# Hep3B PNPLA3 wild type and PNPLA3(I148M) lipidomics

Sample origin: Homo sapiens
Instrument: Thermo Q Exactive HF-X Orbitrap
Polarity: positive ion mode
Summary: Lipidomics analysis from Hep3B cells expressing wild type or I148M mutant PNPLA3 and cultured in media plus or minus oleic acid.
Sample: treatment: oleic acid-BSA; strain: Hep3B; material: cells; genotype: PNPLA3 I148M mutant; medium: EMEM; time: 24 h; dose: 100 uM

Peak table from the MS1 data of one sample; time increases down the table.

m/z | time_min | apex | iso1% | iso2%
1570.0840 | 10.91 | 1.3e6 | 82 | -
706.8934 | 10.91 | 1.1e6 | - | -
302.7884 | 10.91 | 9.7e5 | - | -
540.4468 | 10.91 | 7.9e5 | - | -
1528.0370 | 10.92 | 7.9e6 | 89 | 49
1596.0993 | 10.92 | 4.0e6 | 91 | 45
836.5965 | 10.92 | 2.3e6 | - | -
682.5608 | 10.94 | 6.4e6 | 57 | -
520.5089 | 10.94 | 4.2e6 | - | -
1468.1006 | 10.94 | 1.6e6 | - | -
930.6031 | 10.97 | 3.8e6 | 56 | -
1622.1152 | 10.97 | 1.8e6 | 99 | -
664.4919 | 10.98 | 3.5e6 | 35 | -
653.5483 | 10.98 | 2.3e6 | - | -
732.9220 | 10.98 | 1.9e6 | - | -
658.5088 | 10.98 | 1.1e6 | - | -
812.5177 | 11.00 | 6.7e6 | 57 | -
654.5522 | 11.00 | 1.6e6 | - | -
792.5873 | 11.00 | 1.3e6 | - | -
1603.0577 | 11.00 | 1.1e6 | - | -
644.4930 | 11.00 | 8.9e5 | - | -
887.5629 | 11.01 | 1.6e6 | - | -
798.0890 | 11.01 | 1.5e6 | - | -
627.5340 | 11.03 | 4.5e6 | 47 | -
904.5902 | 11.03 | 4.0e6 | 64 | -
652.5381 | 11.03 | 2.8e6 | - | -
1544.0648 | 11.03 | 2.2e6 | 93 | 43
1917.8538 | 11.03 | 1.8e6 | - | -
1918.3510 | 11.04 | 1.6e6 | - | -
739.5964 | 11.04 | 1.3e6 | - | -
651.5326 | 11.07 | 5.4e6 | - | -
1572.1010 | 11.07 | 4.7e6 | 98 | 65
911.5639 | 11.07 | 2.6e6 | - | -
302.7945 | 11.07 | 1.3e6 | - | -
796.5859 | 11.07 | 1.3e6 | - | -
1548.0999 | 11.08 | 7.1e6 | 105 | 53
732.4114 | 11.08 | 2.4e6 | - | -
884.6142 | 11.08 | 2.2e6 | - | -
804.5500 | 11.10 | 5.4e6 | - | -
732.1739 | 11.10 | 2.3e6 | - | -
